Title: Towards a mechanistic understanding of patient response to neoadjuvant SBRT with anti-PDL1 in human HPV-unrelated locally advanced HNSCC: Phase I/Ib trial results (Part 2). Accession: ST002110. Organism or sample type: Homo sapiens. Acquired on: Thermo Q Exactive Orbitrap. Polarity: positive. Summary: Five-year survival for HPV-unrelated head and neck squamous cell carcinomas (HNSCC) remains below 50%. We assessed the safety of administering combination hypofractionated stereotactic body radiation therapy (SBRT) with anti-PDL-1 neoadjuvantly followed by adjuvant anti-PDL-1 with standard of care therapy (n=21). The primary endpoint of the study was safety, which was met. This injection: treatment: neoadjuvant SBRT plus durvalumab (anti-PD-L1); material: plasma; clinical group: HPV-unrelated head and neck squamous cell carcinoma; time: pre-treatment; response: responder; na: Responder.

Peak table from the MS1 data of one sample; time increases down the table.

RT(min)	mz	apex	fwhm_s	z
3.24	100.063	2.1e4	4	-
3.24	71.060	1.1e4	2	-
3.24	98.071	9.1e3	3	-
3.24	128.107	4.8e3	14	-
3.24	840.508	4.7e3	12	-
3.24	602.277	4.3e3	5	-
3.24	68.050	4.1e3	4	-
3.24	187.126	3.5e3	12	-
3.24	197.103	2.8e3	6	-
3.24	94.052	2.7e3	5	-
3.24	130.095	2.7e3	16	-
3.24	261.131	2.4e3	12	-
3.24	184.069	1.6e3	5	-
3.24	408.367	1.4e3	9	-
3.24	116.082	2.1e3	12	-
3.25	770.563	2.7e3	14	-
3.25	152.047	2.2e3	5	-
3.25	394.352	1.8e3	9	-
3.25	173.941	1.8e3	5	-
3.25	115.123	1.2e3	9	-
3.26	104.107	2.1e4	2	-
3.26	628.194	3.7e3	3	-
3.26	112.112	2.3e3	8	-
3.26	180.138	2.1e3	7	-
3.26	130.050	2.1e3	11	-
3.26	174.953	2.1e3	3	-
3.26	164.998	2.0e3	6	-
3.26	98.961	1.7e3	7	-
3.26	858.598	1.4e3	2	-
3.26	367.991	1.4e3	4	-
3.27	225.138	2.9e3	15	-
3.27	218.978	2.3e3	11	-
3.28	112.021	2.8e3	8	-
3.28	110.522	2.6e3	8	-
3.28	93.057	2.4e3	14	-
3.28	642.245	1.9e3	5	-
3.28	162.113	1.4e3	4	-
3.28	744.584	1.4e3	3	-
3.29	705.582	6.8e3	13	-
3.29	154.990	5.6e3	31	-
3.29	890.539	4.1e3	4	-
3.29	130.533	3.8e3	19	-
3.29	865.526	3.6e3	12	-
3.29	807.068	3.4e3	7	-
3.29	336.326	2.0e3	7	-
3.29	252.174	1.6e3	2	-
3.30	190.902	3.3e3	11	-
3.30	182.154	2.9e3	26	-
3.30	263.183	1.9e3	5	-
3.30	218.919	1.8e3	9	-
3.30	517.386	1.4e3	6	-
3.30	162.907	5.0e3	14	-
3.30	109.022	1.5e3	4	-
3.31	132.003	1.5e4	13	-
3.31	179.933	5.6e3	9	-
3.31	181.930	3.0e3	9	-
3.31	102.055	2.8e3	8	-
3.31	224.011	2.1e3	9	-
3.31	165.925	2.0e3	9	-
3.31	135.003	1.9e3	3	-
3.32	80.948	1.7e5	14	-
3.32	121.974	4.6e4	14	-
3.32	82.945	4.4e4	14	-
3.32	90.977	4.4e4	15	-
3.32	88.112	4.4e4	29	-
3.32	429.372	1.2e4	5	-
3.32	138.906	1.2e4	13	-
3.32	96.922	1.0e4	13	-
3.32	84.057	9.9e3	8	-
3.32	158.964	9.6e3	14	-
3.32	182.985	8.3e3	31	-
3.32	107.967	7.7e3	14	-
3.32	563.427	7.5e3	2	-
3.32	140.904	6.7e3	11	-
3.32	554.462	6.4e3	2	-
3.32	148.993	5.4e3	11	-
3.32	213.983	5.3e3	14	-
3.32	148.935	4.8e3	10	-
3.32	231.928	4.7e3	3	-
3.32	196.865	4.5e3	6	-
3.32	793.051	4.2e3	4	-
3.32	727.567	2.8e3	12	-
3.32	106.001	2.7e3	14	-
3.32	215.125	2.2e3	11	-
3.32	221.870	1.8e3	7	-
3.33	81.045	2.2e5	2	1
3.33	113.071	1.4e5	2	1
3.33	140.082	1.2e5	2	1
3.33	100.063	8.4e4	3	-
3.33	99.055	8.3e4	2	-
3.33	85.040	6.2e4	3	-
3.33	179.093	4.1e4	3	-
3.33	95.060	3.7e4	2	1
3.33	163.098	3.5e4	3	-
3.33	98.071	3.2e4	2	-
3.33	71.060	2.7e4	2	-
3.33	72.068	2.6e4	3	-
3.33	122.071	2.5e4	2	-
3.33	138.066	2.1e4	6	-
3.33	136.087	2.1e4	4	-
3.33	124.050	1.8e4	6	-
3.33	80.049	1.8e4	17	-
3.33	166.097	1.6e4	33	-
3.33	84.044	1.5e4	21	-
3.33	72.044	1.3e4	3	-
3.33	120.056	1.2e4	2	-
3.33	110.071	1.2e4	3	-
3.33	117.066	1.1e4	3	-
3.33	152.082	1.0e4	4	-
3.33	68.050	9.5e3	3	-
3.33	96.056	8.9e3	5	-
3.33	137.082	8.3e3	3	-
3.33	98.047	8.2e3	3	-
3.33	149.082	7.9e3	3	-
3.33	108.055	7.9e3	6	-
3.33	121.063	6.7e3	6	-
3.33	94.052	6.6e3	3	-
3.33	159.076	6.5e3	4	-
3.33	167.093	6.4e3	6	-
3.33	96.068	6.2e3	4	-
3.33	153.090	6.2e3	3	-
3.33	112.063	6.1e3	3	-
3.33	82.065	5.9e3	8	-
3.33	76.039	5.7e3	2	-
3.33	154.097	5.6e3	6	-
3.33	75.055	5.5e3	3	-
3.33	109.076	5.5e3	7	-
3.33	134.071	5.3e3	8	-
3.33	165.077	5.0e3	6	-
3.33	111.055	4.7e3	3	-
3.33	123.055	3.9e3	6	-
3.33	202.108	3.8e3	8	-
3.33	126.066	3.6e3	6	-
3.33	155.118	3.5e3	4	-
3.33	87.055	3.4e3	11	-
3.33	79.029	3.0e3	5	-
3.33	86.060	2.3e3	4	-
3.33	112.087	2.3e3	4	-
3.33	133.063	1.7e3	7	-
3.34	175.098	7.4e3	6	-
3.34	150.103	4.3e3	7	-
3.34	200.093	4.2e3	7	-
3.34	723.540	3.4e3	10	-
3.34	746.603	1.8e3	4	-
3.34	796.076	1.8e3	7	-
3.34	296.294	1.7e3	5	-
3.35	366.373	1.9e4	4	1
3.35	725.556	1.9e4	10	-
3.35	830.567	1.1e4	14	1
3.35	838.509	1.1e4	9	1
3.35	768.552	8.7e3	14	-
3.35	510.435	7.2e3	3	-
3.35	769.558	6.9e3	4	-
3.35	203.933	6.1e3	14	-
3.35	216.923	4.3e3	10	-
3.35	790.535	3.9e3	13	-
3.35	864.521	3.7e3	14	-
3.35	604.311	3.6e3	6	-
3.35	430.376	3.5e3	6	-
3.35	862.508	3.3e3	13	-
3.35	225.196	3.2e3	13	-
3.35	706.537	3.2e3	8	-
3.35	741.526	3.1e3	9	-
3.35	135.117	2.0e3	3	-
3.35	602.489	1.8e3	4	-
3.35	790.622	1.7e3	4	-
3.36	198.862	3.3e3	7	-
3.36	486.361	2.7e3	3	-
3.36	808.075	2.4e3	4	-
3.36	138.995	2.3e3	22	-
3.36	228.232	1.9e3	8	-
3.36	138.091	1.7e3	6	-
3.36	548.358	1.7e3	7	-
3.36	774.598	1.5e3	4	-
3.36	125.107	1.5e3	4	-
3.36	129.102	1.4e3	6	-
3.37	172.956	4.3e3	16	-
3.37	174.090	3.6e3	9	-
3.37	274.216	3.6e3	2	-
3.37	151.123	3.0e3	14	-
3.37	205.017	2.9e3	34	-
3.37	195.993	2.6e3	11	-
3.37	293.098	1.7e3	6	-
3.38	284.294	4.7e3	3	-
3.38	164.143	1.8e3	5	-
3.39	484.354	7.1e4	3	1
3.39	411.265	6.0e4	3	1
3.39	489.309	4.0e4	3	1
3.39	512.386	1.9e4	2	1
3.39	505.284	6.5e3	2	-
3.39	140.996	3.2e3	16	-
3.39	261.131	2.2e3	4	-
3.39	790.570	1.9e3	5	-
3.40	89.506	1.6e3	8	-
3.41	310.310	3.5e4	3	1
3.41	133.530	3.5e3	6	-
3.41	119.090	3.4e3	13	-
3.41	120.025	2.4e3	5	-
3.41	110.521	2.0e3	5	-
3.41	139.050	1.8e3	7	-
3.41	229.199	1.7e3	7	-
3.41	109.022	1.7e3	4	-
3.42	81.045	9.5e4	2	-
3.42	140.082	5.7e4	2	-
3.42	85.040	2.2e4	2	-
3.42	98.071	1.0e4	2	-
3.42	99.055	3.3e4	2	-
3.42	71.060	1.2e4	2	-
3.42	155.118	3.0e3	17	-
3.42	212.201	2.2e3	11	-
3.42	130.050	1.6e3	3	-
3.42	201.073	1.4e3	4	-
3.43	123.964	9.6e3	30	-
3.44	105.953	1.1e5	4	-
3.44	136.022	2.1e4	42	-
3.44	595.492	3.8e3	4	-
3.44	145.127	2.6e3	19	-
3.44	602.488	2.1e3	3	-
3.44	256.152	2.0e3	4	-
3.44	522.597	1.8e3	4	-
3.44	239.149	1.7e3	5	-
3.45	224.011	1.9e3	5	-
3.46	148.087	6.8e3	13	-
3.46	172.103	1.8e3	4	-
3.46	724.525	1.4e3	4	-
3.47	81.045	1.6e5	2	-
3.47	140.082	9.3e4	2	-
3.47	99.055	6.2e4	2	-
3.47	638.336	5.3e4	2	1
3.47	100.063	4.6e4	2	-
3.47	163.098	3.2e4	3	-
3.47	179.093	3.2e4	3	-
3.47	724.258	3.0e4	2	1
3.47	85.040	3.0e4	2	-
3.47	621.310	2.4e4	2	1
3.47	643.292	1.9e4	3	1
3.47	71.060	1.9e4	2	-
3.47	98.071	1.7e4	2	-
3.47	124.050	1.5e4	3	-
3.47	666.367	1.4e4	3	1
3.47	149.082	8.6e3	3	-
3.47	108.056	8.6e3	3	-
3.47	120.055	8.0e3	3	-
3.47	134.071	6.7e3	3	-
3.47	659.266	6.5e3	2	-
3.47	85.076	5.5e3	3	-
3.47	175.098	5.4e3	4	-
3.47	154.097	5.2e3	3	-
3.47	94.052	4.1e3	2	-
3.47	160.074	3.9e3	7	-
3.47	115.087	3.0e3	19	-
3.47	131.082	2.8e3	3	-
3.47	214.253	2.3e3	13	-
3.47	129.066	2.1e3	7	-
3.47	195.123	2.0e3	8	-
3.47	79.029	1.7e3	7	-
3.48	270.315	1.6e3	5	-
3.48	104.107	9.8e3	8	-
3.48	104.959	6.7e3	10	-
3.48	226.180	6.2e3	21	-
3.48	160.996	6.2e3	29	-
3.48	135.084	3.5e3	7	-
3.48	198.185	1.9e3	8	-
3.48	112.112	1.8e3	4	-
3.48	272.258	1.8e3	4	-
3.48	73.076	1.7e3	9	-
3.49	369.351	2.4e4	5	-
3.49	336.326	1.7e4	2	1
3.49	767.576	2.4e3	8	-
3.49	274.274	2.0e3	10	-
3.49	443.333	1.4e3	5	-
3.51	131.962	3.7e3	32	-
3.51	129.958	3.6e3	9	-
3.51	550.628	3.1e3	6	-
3.51	137.025	2.4e3	16	-
3.51	178.159	2.2e3	5	-
3.51	144.941	2.2e3	7	-
3.51	133.063	2.0e3	5	-
3.51	112.519	1.6e3	11	-
3.52	103.955	2.7e5	35	1
3.52	213.146	1.2e4	50	-
3.52	370.355	5.4e3	8	-
3.52	200.070	4.0e3	9	-
3.52	613.182	3.7e3	4	-
3.52	133.530	3.2e3	10	-
3.52	131.956	3.1e3	5	-
3.52	231.251	2.4e3	13	-
3.52	145.127	2.3e3	6	-
3.52	226.035	2.2e3	16	-
3.52	299.110	2.2e3	11	-
3.52	526.376	1.9e3	3	-
3.52	796.618	1.9e3	6	-
3.52	774.598	1.7e3	2	-
3.53	125.071	1.6e4	26	-
3.53	173.078	7.4e3	12	-
3.53	114.074	5.9e3	3	-
3.53	100.039	5.1e3	5	-
3.53	76.039	4.1e3	4	-
3.53	252.195	2.8e3	12	-
3.53	70.065	1.6e3	6	-
3.53	79.042	1.5e3	4	-
3.53	224.011	1.4e3	6	-
3.54	81.045	1.3e5	2	-
3.54	140.082	5.6e4	3	-
3.54	99.055	4.3e4	2	-
3.54	100.063	2.7e4	3	-
3.54	98.071	1.6e4	3	-
3.54	71.060	1.4e4	2	-
3.54	197.103	2.3e3	3	-
3.54	150.103	2.1e3	4	-
3.54	159.066	1.7e3	4	-
3.54	222.052	1.4e3	6	-
3.55	136.062	3.7e3	8	-
3.55	106.957	3.3e3	20	-
3.55	173.941	2.8e3	7	-
3.55	179.063	2.3e3	5	-
3.57	174.090	2.5e3	15	-
3.57	816.587	2.4e3	3	-
3.57	814.686	2.2e3	6	-
3.57	746.509	2.2e3	6	-
3.57	91.006	1.7e3	6	-
3.57	130.050	1.1e3	4	-
3.58	105.953	8.4e4	4	-
3.58	281.164	1.4e4	50	1
3.58	568.427	7.8e3	3	-
3.58	174.957	7.7e3	10	-
3.58	102.068	2.8e3	11	-
3.58	746.567	2.4e3	16	-
3.58	221.870	2.0e3	5	-
3.58	145.033	1.8e3	9	-
3.58	788.519	1.6e3	3	-
3.58	138.995	1.3e3	3	-
3.59	610.184	1.6e4	8	1
3.59	84.057	9.4e3	7	-
3.59	233.110	5.6e3	36	-
3.59	748.526	2.9e3	10	-
3.59	548.360	2.3e3	8	-
3.59	706.589	2.3e3	4	-
3.59	218.978	2.1e3	8	-
3.59	394.352	1.9e3	10	-
3.59	785.649	1.8e3	4	-
3.59	751.544	1.6e3	6	-
3.59	103.006	1.4e3	2	-
3.59	171.100	2.6e4	54	-
3.59	862.624	1.0e4	4	1
3.59	217.979	7.4e3	11	-
3.59	199.180	4.1e3	6	-
3.59	494.323	3.9e3	6	-
3.59	741.528	3.4e3	10	-
3.59	569.340	3.0e3	4	-
3.59	724.527	2.5e3	7	-
3.59	865.527	2.5e3	3	-
3.59	731.604	2.4e3	10	-
3.59	224.988	2.1e3	6	-
3.59	752.555	2.0e3	12	-
3.59	838.627	1.9e3	5	-
3.59	216.986	1.8e3	4	-
3.59	215.125	1.7e3	4	-
3.59	762.504	1.6e3	3	-
3.59	305.157	1.1e3	4	-
3.60	557.094	1.8e4	5	1
3.60	185.983	9.6e3	15	-
3.60	701.559	9.1e3	6	-
3.60	884.606	7.4e3	3	1
3.60	773.588	3.3e3	7	-
3.60	182.022	3.2e3	9	-
3.60	596.496	3.1e3	6	-
3.60	774.540	2.8e3	6	-
3.60	689.557	2.8e3	6	-
3.60	822.537	2.7e3	8	-
3.60	132.032	2.6e3	14	-
3.60	483.327	2.5e3	12	-
3.60	104.024	2.3e3	10	-
3.60	120.025	2.3e3	15	-
3.60	779.539	1.9e3	5	-
3.60	429.372	1.9e3	3	-
3.60	113.107	1.8e3	6	-
3.60	226.159	1.7e3	6	-
3.60	178.159	1.3e3	3	-
3.61	140.082	5.7e4	4	-
3.61	163.098	2.4e4	2	-
3.61	161.082	1.2e4	3	-
3.61	85.076	5.7e3	7	-
3.61	618.478	4.8e3	6	-
3.61	140.996	2.8e3	6	-
3.61	797.528	2.2e3	4	-
3.61	188.978	1.8e3	3	-
3.61	112.087	1.3e3	7	-
3.61	155.081	1.3e3	5	-
3.61	198.017	1.2e3	4	-
3.62	81.045	8.6e4	4	-
3.62	536.165	3.6e4	6	1
3.62	99.055	3.1e4	4	-
3.62	136.087	1.9e4	4	-
3.62	98.071	1.3e4	3	-
3.62	71.060	1.3e4	2	-
3.62	96.055	4.8e3	4	-
3.62	150.066	3.0e3	5	-
3.62	159.076	2.4e3	5	-
3.62	254.190	1.8e3	10	-
